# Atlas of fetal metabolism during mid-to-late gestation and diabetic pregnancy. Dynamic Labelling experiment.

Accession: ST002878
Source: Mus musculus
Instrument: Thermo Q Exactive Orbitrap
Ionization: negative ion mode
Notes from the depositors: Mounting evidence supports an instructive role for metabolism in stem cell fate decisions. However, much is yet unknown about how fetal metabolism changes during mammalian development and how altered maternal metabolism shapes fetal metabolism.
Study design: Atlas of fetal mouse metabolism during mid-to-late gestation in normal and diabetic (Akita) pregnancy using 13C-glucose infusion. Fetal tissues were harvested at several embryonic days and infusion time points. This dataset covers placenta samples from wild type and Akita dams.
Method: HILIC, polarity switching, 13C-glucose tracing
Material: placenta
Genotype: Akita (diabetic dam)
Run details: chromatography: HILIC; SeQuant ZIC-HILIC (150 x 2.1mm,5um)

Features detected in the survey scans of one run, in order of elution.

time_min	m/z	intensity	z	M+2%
4.78	154.9581	1.2e4	-	-
4.78	269.1018	1.2e4	-	-
4.83	196.0270	1.4e5	-	-
4.83	118.0493	1.0e5	-	-
4.83	81.0443	9.8e4	-	-
4.83	240.0451	6.6e4	-	-
4.83	357.1238	6.4e4	-	-
4.83	86.0232	5.9e4	-	-
4.83	125.0340	5.8e4	-	-
4.83	252.0215	5.5e4	-	-
4.83	373.0974	4.7e4	-	-
4.83	443.1217	3.8e4	-	-
4.83	168.0399	3.8e4	-	-
4.83	181.0351	3.7e4	-	-
4.83	401.1132	3.3e4	-	-
4.83	166.0601	3.3e4	-	-
4.83	646.3849	3.0e4	-	-
4.83	192.1014	2.8e4	-	-
4.83	189.0753	2.8e4	-	-
4.83	211.0821	2.8e4	-	-
4.83	116.0770	2.7e4	-	-
4.83	512.1835	2.7e4	-	-
4.83	156.0653	2.6e4	-	-
4.83	629.2620	2.6e4	-	-
4.83	170.0807	2.5e4	-	-
4.83	746.3405	2.4e4	-	-
4.83	551.2879	2.3e4	-	-
4.83	319.1492	2.3e4	-	-
4.83	196.0552	2.2e4	-	-
4.83	534.1652	2.1e4	-	-
4.83	242.1133	2.0e4	-	-
4.83	269.2110	1.9e4	-	-
4.83	668.3668	1.9e4	-	-
4.83	752.3488	1.8e4	-	-
4.83	191.0003	1.7e4	-	-
4.83	215.0544	1.7e4	-	-
4.83	227.0911	1.6e4	-	-
4.83	162.9458	1.5e4	-	-
4.83	158.0595	1.5e4	-	-
4.83	197.0916	1.5e4	-	-
4.83	250.0354	1.5e4	-	-
4.83	291.1198	1.5e4	-	-
4.83	127.0132	1.4e4	-	-
4.83	172.0962	1.4e4	-	-
4.88	433.1916	1.1e5	1	-
4.88	108.0187	1.1e5	-	-
4.88	300.0090	6.6e4	-	-
4.88	116.0748	6.6e4	-	-
4.88	246.1081	6.5e4	-	-
4.88	417.0872	5.8e4	-	-
4.88	151.0308	5.4e4	-	-
4.88	103.0385	5.1e4	-	-
4.88	256.0191	4.9e4	-	-
4.88	151.0296	4.7e4	-	-
4.88	113.0228	3.9e4	-	-
4.88	307.0828	3.5e4	-	-
4.88	249.0455	2.7e4	-	-
4.88	201.0865	2.7e4	-	-
4.88	249.1482	2.6e4	-	-
4.88	166.0586	2.4e4	-	-
4.88	238.0086	2.4e4	-	-
4.88	651.2443	2.0e4	-	-
4.88	151.0326	2.0e4	-	-
4.88	211.1073	1.9e4	-	-
4.88	182.0418	1.7e4	-	-
4.88	307.1649	1.5e4	-	-
4.88	262.1436	1.3e4	-	-
4.93	152.0215	9.2e4	-	-
4.93	188.9804	5.4e4	-	-
4.93	338.1076	5.1e4	-	-
4.93	161.0551	3.5e4	-	-
4.93	343.1129	3.1e4	-	-
4.93	315.9825	2.1e4	-	-
4.93	236.1040	2.1e4	-	-
4.93	150.0167	1.9e4	-	-
4.93	260.9044	1.7e4	-	-
4.93	240.1420	1.5e4	-	-
4.98	108.0278	5.4e4	-	-
4.98	235.1199	5.0e4	-	-
4.98	321.9905	4.4e4	-	-
4.98	337.9644	3.5e4	-	-
4.98	278.0010	3.1e4	-	-
4.98	153.0904	1.0e4	-	-
5.03	119.0332	5.5e4	-	-
5.03	302.0535	4.6e4	-	-
5.03	376.1164	2.4e4	-	-
5.03	166.0469	1.6e4	-	-
5.03	304.8681	1.4e4	-	-
5.08	136.0387	1.3e5	-	-
5.08	244.9043	1.2e5	-	-
5.08	110.0595	8.6e4	-	-
5.08	154.9456	6.7e4	-	-
5.08	254.0327	6.4e4	-	-
5.08	188.9377	5.6e4	-	-
5.08	310.8761	4.9e4	-	-
5.08	432.8133	3.1e4	-	-
5.08	228.9304	2.9e4	-	-
5.08	350.8681	2.3e4	-	-
5.08	253.9047	2.0e4	-	-
5.08	206.9484	2.0e4	-	-
5.08	177.0388	1.8e4	-	-
5.08	92.0490	1.7e4	-	-
5.08	176.0310	1.4e4	-	-
5.08	122.0231	9.6e3	-	-
5.14	260.8784	1.9e5	-	-
5.14	154.0493	1.7e5	-	-
5.14	326.8498	1.2e5	-	-
5.14	172.9562	9.4e4	-	-
5.14	292.1654	8.8e4	-	-
5.14	382.8159	7.6e4	-	-
5.14	222.0967	6.4e4	-	-
5.14	366.8419	5.3e4	-	-
5.14	448.7874	4.9e4	-	-
5.14	262.8766	2.9e4	-	-
5.14	504.7535	2.6e4	-	-
5.14	309.8710	1.9e4	-	-
5.14	488.7798	1.8e4	-	-
5.14	409.9287	1.8e4	-	-
5.14	187.9327	1.8e4	-	-
5.14	328.8478	1.7e4	-	-
5.14	384.8145	1.7e4	-	-
5.14	327.9834	1.6e4	-	-
5.14	125.8985	1.2e4	-	-
5.14	450.7856	9.7e3	-	-
5.14	278.0869	9.0e3	-	-
5.19	163.0595	1.7e5	-	-
5.19	131.0446	1.0e5	-	-
5.19	464.7610	6.4e4	-	-
5.19	169.0004	4.9e4	-	-
5.19	212.0219	4.6e4	-	-
5.19	241.0928	4.0e4	-	-
5.19	269.8788	4.0e4	-	-
5.19	586.6987	1.9e4	-	-
5.19	425.9026	1.6e4	-	-
5.19	126.0543	1.4e4	-	-
5.19	446.0951	1.3e4	-	-
5.19	97.0279	1.1e4	-	-
5.19	529.7271	9.3e3	-	-
5.19	108.0439	9.2e3	-	-
5.19	82.9731	8.4e3	-	-
5.25	242.0768	1.5e5	-	-
5.25	270.0640	1.3e5	-	-
5.25	116.0743	4.6e4	-	-
5.25	166.0164	4.5e4	-	-
5.25	226.0376	4.1e4	-	-
5.25	172.0364	3.7e4	-	-
5.25	520.7273	3.0e4	-	-
5.25	255.1313	2.8e4	-	-
5.25	127.0384	2.6e4	-	-
5.25	407.7902	2.0e4	-	-
5.25	175.0598	2.0e4	-	-
5.25	211.0380	1.6e4	-	-
5.25	252.0646	1.3e4	-	-
5.25	183.1011	1.1e4	-	-
5.30	153.0289	1.9e5	-	-
5.30	342.8235	1.4e5	-	-
5.30	391.5694	1.4e5	2	-
5.30	784.1463	1.3e5	1	-
5.30	398.7897	9.3e4	-	-
5.30	139.0416	7.7e4	-	-
5.30	216.0266	7.2e4	-	-
5.30	178.9324	5.9e4	-	-
5.30	138.0383	5.6e4	-	-
5.30	202.0819	3.7e4	-	-
5.30	144.0649	3.5e4	-	-
5.30	265.0429	3.4e4	-	-
5.30	255.0872	2.9e4	-	-
5.30	166.0459	2.5e4	-	-
5.30	145.0491	2.5e4	-	-
5.30	391.8164	2.1e4	-	-
5.30	132.0285	2.1e4	-	-
5.30	229.0468	2.0e4	-	-
5.30	466.7588	1.9e4	-	-
5.30	183.0396	1.8e4	-	-
5.30	528.0510	1.8e4	-	-
5.30	341.1447	1.7e4	-	-
5.30	280.0328	1.5e4	-	-
5.30	124.0500	1.5e4	-	-
5.30	202.1181	1.4e4	-	-
5.30	447.7824	1.2e4	-	-
5.30	248.0788	1.1e4	-	-
5.30	162.9060	1.1e4	-	-
5.30	200.1721	1.1e4	-	-
5.30	287.9912	1.0e4	-	-
5.30	125.0591	1.0e4	-	-
5.30	260.1278	1.0e4	-	-
5.36	480.7349	6.4e4	-	-
5.36	281.0168	4.4e4	-	-
5.36	344.8213	3.2e4	-	-
5.36	138.9689	2.9e4	-	-
5.36	400.7880	2.7e4	-	-
5.36	602.6727	2.6e4	-	-
5.36	325.8448	2.2e4	-	-
5.36	343.9570	1.7e4	-	-
5.36	303.9651	1.3e4	-	-
5.36	116.0780	1.3e4	-	-
5.36	580.6902	1.1e4	-	-
5.36	324.0709	1.1e4	-	-
5.36	522.7243	1.0e4	-	-
5.42	358.7976	1.5e5	-	-
